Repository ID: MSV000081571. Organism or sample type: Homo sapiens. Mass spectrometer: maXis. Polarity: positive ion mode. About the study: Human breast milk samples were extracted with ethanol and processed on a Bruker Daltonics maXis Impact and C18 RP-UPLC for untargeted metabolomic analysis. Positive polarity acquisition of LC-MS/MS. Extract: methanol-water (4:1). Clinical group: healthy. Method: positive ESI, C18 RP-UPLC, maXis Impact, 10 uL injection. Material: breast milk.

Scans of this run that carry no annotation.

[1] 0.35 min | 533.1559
m/z,Relative
161.0294,4
182.0337,12
191.0379,38
200.0437,21
242.0559,4
261.0269,7
263.0602,30
272.0658,43
279.0366,9
281.0720,28
321.0515,13
344.0854,10
353.0911,47
354.0952,5
362.0975,100
363.0992,4
381.0728,6

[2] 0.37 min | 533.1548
m/z,Relative
182.0338,15
191.0380,40
200.0443,21
242.0555,6
251.0602,5
261.0306,7
263.0599,28
272.0659,56
279.0389,11
281.0697,27
321.0500,11
323.0790,4
332.0854,5
344.0851,10
353.0921,38
362.0965,100
363.0997,6
364.0896,5
381.0658,4

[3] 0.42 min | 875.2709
m/z,Relative
362.0971,100
363.1006,10
533.1559,12
533.6591,5

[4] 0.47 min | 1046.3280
m/z,Relative
325.1115,6
343.1259,6
362.0966,100
363.0988,7
365.1061,13
533.1549,35
533.6569,21
534.1615,7

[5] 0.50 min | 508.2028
m/z,Relative
120.0806,100
121.0845,8
149.0579,5
166.0857,70
167.0884,10
365.1093,11

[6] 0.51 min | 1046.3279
m/z,Relative
325.1109,5
362.0968,100
363.0981,10
365.1043,13
533.1542,35
533.6570,17
534.1561,6

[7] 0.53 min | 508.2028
m/z,Relative
120.0801,100
121.0822,8
131.0489,11
145.0499,5
149.0609,12
166.0868,67
167.0873,11
337.1063,5
362.1009,10
365.1102,16

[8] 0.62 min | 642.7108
m/z,Relative
191.0484,5
261.0366,4
263.0625,10
272.0685,9
279.0379,4
281.0685,14
321.0436,6
344.0919,10
353.0986,10
362.0971,100
363.0989,6
365.1105,4

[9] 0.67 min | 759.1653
m/z,Relative
138.0576,8
191.0506,7
261.0294,13
277.0005,8
279.0371,46
321.0524,23
365.1047,23
379.0324,7
393.0730,9
417.0500,31
419.0426,11
435.0563,48
436.0620,9
437.0566,9
444.0252,10
457.0177,7
483.1023,100
484.1071,15
484.1570,7
485.1377,8
603.1478,37
604.1381,12

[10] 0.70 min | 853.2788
m/z,Relative
204.0876,22
231.1284,5
264.0727,8
321.0456,8
329.0103,7
365.1017,17
366.1408,9
394.0727,7
401.0770,6
479.6807,5
483.0862,6
511.1667,100
512.1719,36
513.1023,5
513.1647,7
521.1046,5
535.6691,6
545.5157,5
600.1696,8
686.6632,6
786.2215,6
789.1317,6

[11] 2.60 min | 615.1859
m/z,Relative
266.0233,4
279.0904,6
280.0916,5
301.0747,13
302.0799,6
303.1393,5
337.1047,100
337.1724,4
338.1074,17
341.0382,4
342.9818,4
442.1151,5
472.0477,5
480.9789,4
499.0321,4
504.1971,4
508.5180,5
519.0253,5
528.0465,4

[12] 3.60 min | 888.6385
m/z,Relative
84.0840,6
115.0443,6
120.0818,17
183.1474,21
191.1162,11
192.1323,6
211.1466,16
219.1165,13
286.1783,100
287.1807,11
288.1853,8
331.1254,8
385.2441,7
428.7694,7
477.2010,6
591.6144,5
622.0248,6
634.3071,6
751.5543,9
789.7008,5
827.1464,5
887.0435,6

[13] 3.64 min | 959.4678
m/z,Relative
183.1497,21
189.1232,8
211.1435,16
286.1761,100
287.1810,18
385.2465,6
858.4080,5
858.9276,4

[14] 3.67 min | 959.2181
m/z,Relative
183.1492,37
211.1452,36
212.1490,7
214.0893,7
227.1065,8
286.1761,100
287.1808,13
385.2420,12
463.2418,8
640.3148,8
652.7122,7
666.9625,7
693.8522,8
701.8766,7
755.3462,7
788.4468,9
801.6340,7
819.8752,8
823.6218,6
858.3874,7
859.2048,8
880.9381,7

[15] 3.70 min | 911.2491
m/z,Relative
120.0824,14
173.0943,6
183.1503,24
184.1497,6
189.1228,9
211.1442,33
233.1670,22
244.0900,5
261.1628,21
286.1760,100
287.1813,26
288.1766,5
310.2110,5
333.1888,6
338.1637,5
365.1043,7
588.3519,5
773.9750,7
854.4451,6
873.2116,5
880.9206,6
908.7308,5

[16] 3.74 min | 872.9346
m/z,Relative
86.0985,12
87.1004,12
101.0758,9
129.0989,11
157.1338,24
158.1360,11
169.1431,9
183.1489,29
189.1227,10
197.1276,8
211.1467,20
212.1426,8
215.1378,10
237.1371,12
244.0967,8
254.1620,17
286.1774,100
287.1761,14
480.2156,8
512.2423,9
687.3114,16
858.8913,10

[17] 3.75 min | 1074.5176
m/z,Relative
102.0541,7
183.1492,14
189.1216,6
211.1436,39
245.1555,5
286.1749,100
287.1785,21
385.2433,16
386.2447,6
686.4011,7
866.5615,7
872.3198,6
896.4011,6
902.0714,8
940.0882,5
940.4164,6
940.7664,6
945.7891,7
978.7912,8
979.1234,9
979.4486,6
980.1386,7

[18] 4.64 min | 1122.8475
m/z,Relative
115.0850,29
120.0801,29
183.1475,59
211.1443,57
217.1345,25
226.1201,100
268.1655,53
282.1776,57
318.1448,34
340.1619,39
367.2315,31
410.2417,89
411.2408,27
437.2197,32
453.2451,42
473.2431,42
480.3192,37
566.3243,41
578.3021,41
776.4630,33
788.4379,27
1038.0532,38

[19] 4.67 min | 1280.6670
m/z,Relative
169.0977,44
183.1487,81
211.1447,100
226.1195,97
233.1282,43
245.1270,61
268.1653,85
282.1829,46
318.1440,42
340.1620,49
367.2347,53
410.2354,49
453.2419,46
473.2394,39
480.3192,37
566.3267,45
578.3001,46
1135.6108,65
1136.1049,98
1136.6130,57
1137.1102,33
1242.6959,54

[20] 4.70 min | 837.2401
m/z,Relative
120.0804,19
129.1049,17
169.1363,18
183.1508,39
198.1224,40
211.1442,37
217.1338,21
226.1190,100
227.1015,30
228.1320,19
261.1255,30
268.1687,47
318.1424,35
324.2301,28
340.1763,28
410.2429,27
460.2238,22
473.2360,17
523.3317,17
692.0338,17
724.3329,18
776.4728,25

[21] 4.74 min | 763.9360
m/z,Relative
120.0819,23
136.0756,45
169.0953,22
183.1495,50
198.1295,30
211.1435,65
217.1339,36
226.1176,100
228.1072,29
248.1612,29
261.1253,19
268.1646,40
318.1427,19
340.1597,23
340.1846,27
410.2408,28
437.2210,38
465.2131,21
473.2330,19
566.3290,24
578.2897,21
600.2697,20

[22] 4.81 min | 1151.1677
m/z,Relative
183.1519,33
211.1434,76
226.1195,100
245.1316,28
268.1648,65
340.1617,37
367.2319,29
410.2372,53
436.2572,27
437.2160,28
465.2111,34
473.2400,54
480.3214,29
566.3231,38
578.3025,27
584.3076,62
584.8119,26
677.3953,40
682.3663,30
683.3775,32
889.5434,35
942.4961,28

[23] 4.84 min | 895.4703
m/z,Relative
115.0864,19
136.0770,28
183.1482,36
198.1257,29
211.1463,70
217.1375,19
226.1194,100
227.1012,22
233.1281,26
244.1662,27
245.1295,20
268.1678,18
340.1601,46
367.2325,19
368.2372,23
410.2410,33
437.2171,20
460.2209,19
465.2094,20
471.7447,20
473.2438,23
480.3116,25

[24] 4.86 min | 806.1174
m/z,Relative
115.0890,17
129.1030,14
183.1504,19
211.1434,17
217.1379,15
226.1181,100
227.1017,16
233.1266,18
244.1678,19
245.1298,17
268.1665,27
282.1786,18
318.1460,18
338.1286,15
340.1635,29
344.1887,16
437.2195,21
453.2463,15
460.2090,15
473.2392,15
550.3008,16
677.4125,15

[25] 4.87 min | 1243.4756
m/z,Relative
169.0972,34
183.1508,36
226.1179,100
268.1642,39
318.1445,35
367.2339,46
410.2402,44
437.2234,39
453.2477,34
465.2115,54
473.2336,32
566.3367,35
578.3002,34
584.3064,60
584.8072,39
585.3062,34
682.3715,40
682.8660,34
776.4724,34
889.5479,30
1167.5996,37
1168.6055,33

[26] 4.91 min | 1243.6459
m/z,Relative
169.0969,32
183.1467,38
198.1260,32
211.1458,45
226.1192,100
244.1680,38
245.1267,40
261.1238,31
268.1651,48
282.1823,33
318.1459,45
340.1626,39
410.2404,81
437.2230,52
453.2438,37
465.2088,34
473.2390,31
566.3314,36
578.2955,31
584.3034,41
683.3746,30
889.5504,30

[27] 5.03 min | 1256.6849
m/z,Relative
169.1339,34
183.1488,43
198.1225,15
211.1462,33
226.1185,100
268.1657,16
327.1727,14
339.2018,14
366.1366,13
367.2321,19
396.2182,13
408.2614,17
436.2571,40
470.2378,15
473.2359,14
480.3150,13
487.2713,18
511.2938,16
624.3638,18
830.4440,17
1060.6316,14
1143.6432,15

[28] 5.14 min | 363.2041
m/z,Relative
183.0690,12
201.0786,10
219.0911,27
220.0973,5
237.0997,100
238.1029,12
255.1126,11

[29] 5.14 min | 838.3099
m/z,Relative
110.0716,42
115.0869,22
129.1005,22
136.0738,36
183.1486,29
198.1234,19
211.1444,40
212.1393,19
217.1341,18
226.1180,100
226.1528,22
227.1062,25
228.1335,26
233.1264,23
252.1102,17
261.1241,21
340.1629,17
342.1815,17
354.1828,18
487.2940,19
578.2964,22
677.3954,18

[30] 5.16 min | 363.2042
m/z,Relative
183.0673,6
201.0806,7
219.0895,20
237.1009,100
238.1025,8
255.1125,12

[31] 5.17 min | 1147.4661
m/z,Relative
155.1158,17
183.1485,49
197.1280,20
203.1190,34
211.1427,38
226.1190,100
226.1537,20
309.1595,18
323.1725,26
436.2529,43
453.2527,25
470.2431,15
511.2905,27
598.3039,16
624.3688,27
729.3973,15
836.5194,15
862.4748,21
946.5354,15
1059.6166,20
1143.6506,18
1144.6445,15

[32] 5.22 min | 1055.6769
m/z,Relative
155.1174,28
169.1330,28
183.1480,47
197.1244,19
198.1239,20
203.1201,31
211.1430,43
226.1196,100
226.1541,24
227.1234,19
309.1582,19
323.1730,37
339.1978,19
354.1761,22
436.2547,31
437.2621,21
438.3052,26
453.2438,18
470.2431,30
598.3060,30
624.3706,27
697.3778,18

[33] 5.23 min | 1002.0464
m/z,Relative
169.1327,23
183.1481,36
198.1223,24
211.1443,42
226.1195,100
226.1532,20
243.1451,20
257.1277,33
268.1276,64
286.1426,31
295.1757,21
354.1723,35
355.1745,22
381.2104,40
399.2241,56
436.2518,25
448.2307,21
470.2536,21
507.2262,28
511.2940,36
552.3123,20
862.4858,20

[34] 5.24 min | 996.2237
m/z,Relative
183.1483,30
198.1268,26
205.1179,14
211.1424,37
226.1177,100
226.1539,17
227.1209,13
268.1290,36
286.1409,27
323.1736,22
325.1862,14
327.1698,19
354.1801,26
371.2258,15
381.2147,29
399.2251,27
436.2535,23
511.2816,21
572.3273,13
598.2995,15
624.3703,25
697.3692,15

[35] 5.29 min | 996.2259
m/z,Relative
84.0445,18
183.1483,28
211.1441,67
226.1184,100
227.1208,24
268.1300,28
282.1817,23
286.1379,19
298.1737,16
323.1724,20
326.1762,17
339.2034,18
354.1769,31
381.2138,25
397.2179,23
399.2271,19
453.2522,20
470.2454,18
511.2906,18
572.8391,18
663.4183,21
697.3712,22

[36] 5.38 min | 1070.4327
m/z,Relative
169.0955,21
171.1080,25
183.1463,34
197.1268,16
198.1258,16
200.1409,18
211.1441,33
226.1203,100
226.1518,16
242.1454,17
323.1703,30
327.1644,28
354.1747,19
410.2391,22
436.2546,44
453.2415,17
511.2896,24
624.3669,23
626.3739,18
631.3621,16
889.5251,22
946.5374,23

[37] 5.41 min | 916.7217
m/z,Relative
110.0769,17
115.0859,18
169.1318,34
181.0962,16
183.1463,14
198.1233,41
211.1465,36
212.1420,18
217.1305,16
226.1204,100
230.1172,15
233.1343,15
245.1301,14
311.1717,21
312.2005,21
323.1729,34
444.2499,15
583.8442,20
624.3666,26
640.3912,14
641.3700,14
862.4896,24

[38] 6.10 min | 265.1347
m/z,Relative
98.9872,2
146.9970,3
151.0272,2
159.0353,3
211.1003,18
221.1069,3
229.1110,23
230.1197,5
232.0536,3
234.1223,2
247.1207,58
247.2571,4
248.1264,6
257.9680,3
265.1319,100

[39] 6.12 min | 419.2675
m/z,Relative
211.1001,10
229.1118,13
247.1209,53
248.1234,7
265.1318,100
266.1322,9
283.1415,12

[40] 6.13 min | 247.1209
m/z,Relative
77.0098,13
110.9799,8
112.9954,8
113.9927,7
126.9764,14
130.9998,9
135.0149,8
141.0676,8
165.0082,20
189.0590,9
199.0255,8
199.9769,7
201.0247,13
209.0302,9
211.1016,27
212.1125,7
227.1088,9
229.1112,19
247.1203,100

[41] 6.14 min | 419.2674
m/z,Relative
211.0976,19
215.0226,5
229.1124,24
247.1222,78
248.1287,7
265.1328,100
266.1355,10
283.1437,20
419.2639,4

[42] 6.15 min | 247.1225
m/z,Relative
83.0597,12
124.0818,15
132.9233,12
135.9957,11
162.0220,12
165.0509,23
169.0175,12
173.9837,14
174.9874,15
181.0170,13
204.9968,18
211.0949,13
214.9167,12
218.1257,12
229.1094,100
230.0594,12
247.1230,97

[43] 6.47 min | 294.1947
m/z,Relative
95.0877,6
98.9905,6
110.1080,8
112.9911,16
118.9984,5
130.9993,16
134.9984,6
149.0131,23
149.0937,5
167.0252,51
171.0126,6
172.9795,9
194.0785,6
223.0464,16
239.1381,19
241.0533,6
257.1423,22
257.2099,10
275.1539,100
276.1569,14
277.1536,5
292.1458,5

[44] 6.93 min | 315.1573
m/z,Relative
135.0826,7
149.0271,4
149.0575,7
165.0512,5
167.0202,5
174.9897,5
179.0568,7
197.0463,5
205.0326,5
239.1322,17
257.1425,12
268.1383,4
271.0948,6
273.1185,4
275.1542,100
276.1577,9
291.1339,7
292.1264,5
293.1621,51
294.1681,6
311.1752,5

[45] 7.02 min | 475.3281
m/z,Relative
239.1318,4
257.1421,21
275.1542,100
276.1607,9
293.1612,39
311.1745,6

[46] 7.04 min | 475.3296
m/z,Relative
217.9558,5
239.1304,12
257.1436,10
258.1482,5
275.1542,100
276.1605,12
277.1480,4
293.1643,41
294.1659,4
311.1722,6

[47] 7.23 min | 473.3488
m/z,Relative
95.0867,10
112.0273,20
131.0017,17
149.0127,34
167.0223,35
185.0314,9
211.2088,8
217.1276,41
223.0500,74
224.0546,11
226.1326,15
241.0596,7
267.1635,31
285.1759,32
285.2424,18
303.1848,100
304.1837,14
321.1933,27
322.2259,41
322.7268,20
359.2106,60
377.2231,52

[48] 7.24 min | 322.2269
m/z,Relative
81.0726,5
95.0833,7
112.9892,6
116.9877,12
131.0045,11
142.9969,5
149.0097,11
167.0230,46
195.0363,5
211.2025,5
223.0491,26
227.0900,5
229.2168,7
230.2147,5
247.2445,5
267.1623,17
268.1659,5
285.1732,34
285.2430,6
298.1210,6
303.1849,100
304.1871,19

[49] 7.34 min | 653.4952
m/z,Relative
180.0957,5
194.1148,10
301.1439,4
325.2356,100
326.2378,7
335.7275,4
351.2527,81
352.2596,5

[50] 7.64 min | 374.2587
m/z,Relative
95.0889,12
107.0845,7
109.1026,15
119.0837,10
123.1181,8
131.0016,6
133.1030,5
149.0108,11
161.1291,5
163.1486,8
167.0244,26
175.1467,5
245.2260,13
246.2296,6
263.2386,17
319.1949,30
320.1978,8
337.2059,100
337.2714,7
338.2048,7
338.2761,6
355.2170,19

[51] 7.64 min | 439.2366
m/z,Relative
149.0108,4
319.1945,30
320.1961,7
337.2058,100
338.2096,19
355.2146,24

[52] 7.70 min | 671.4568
m/z,Relative
184.0745,4
317.1779,60
318.1817,15
319.1925,15
335.1898,100
336.1909,18
337.2057,38
338.2056,8
355.2131,13
393.2369,4
671.4488,5

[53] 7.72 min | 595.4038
m/z,Relative
317.1797,77
318.1805,11
335.1901,100
336.1948,17

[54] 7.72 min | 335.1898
m/z,Relative
131.0006,9
140.9849,22
149.0097,9
151.0071,10
156.9922,9
157.0230,13
160.9955,9
165.0085,12
167.0004,23
176.0287,11
177.0177,11
186.9846,10
189.0031,17
191.0016,15
207.0298,11
253.0771,15
281.0977,11
317.1764,100
318.1794,17
329.1178,16
332.1324,11
335.1882,75

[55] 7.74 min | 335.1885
m/z,Relative
117.9396,9
128.9883,11
131.0022,9
140.9841,12
149.0642,8
153.9898,13
154.9784,7
163.0034,11
165.0046,13
167.0236,14
169.0198,11
170.9938,11
185.0086,10
189.0038,8
190.9976,9
199.0189,9
217.0707,7
241.0500,8
301.1992,9
317.1760,61
318.1882,10
335.1881,100

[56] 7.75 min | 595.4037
m/z,Relative
184.0753,6
317.1799,80
318.1842,19
319.2068,6
335.1889,100
336.1921,26
337.2003,11
353.2033,4

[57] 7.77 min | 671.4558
m/z,Relative
169.0860,5
184.0757,7
186.9460,4
193.0539,5
243.0650,5
259.0269,5
317.1773,78
318.1824,21
319.1956,7
335.1881,100
335.2304,7
336.1836,11
336.2017,12
337.2049,70
338.2064,12
353.1752,4
353.2113,7
355.2135,19
369.2035,5
393.2316,11
532.8132,5
671.4535,7

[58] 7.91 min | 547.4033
m/z,Relative
293.1815,32
311.1894,100
312.1922,20
313.2077,4
329.1992,93
330.2029,15

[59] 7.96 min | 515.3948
m/z,Relative
112.0266,21
131.0005,28
149.0105,16
167.0219,44
223.0464,57
231.1431,82
239.2412,10
240.1489,14
295.1929,16
313.2019,54
313.2674,17
331.2157,100
332.2216,36
349.2235,19
350.2560,81
350.7590,47
351.2585,16
387.2417,73
388.2470,27
389.2554,9
405.2523,37
461.2823,9

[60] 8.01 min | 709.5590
m/z,Relative
353.2655,100
354.2705,19
379.2821,89
380.2841,18

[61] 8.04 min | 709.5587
m/z,Relative
353.2667,95
354.2719,22
355.2727,5
379.2823,100
380.2858,16

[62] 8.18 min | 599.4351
m/z,Relative
319.1949,23
320.2001,8
321.2285,6
337.2048,100
338.2110,17
355.2154,23
356.2194,5

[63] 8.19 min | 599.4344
m/z,Relative
319.1956,22
320.1982,5
337.2046,100
338.2097,17
355.2176,20
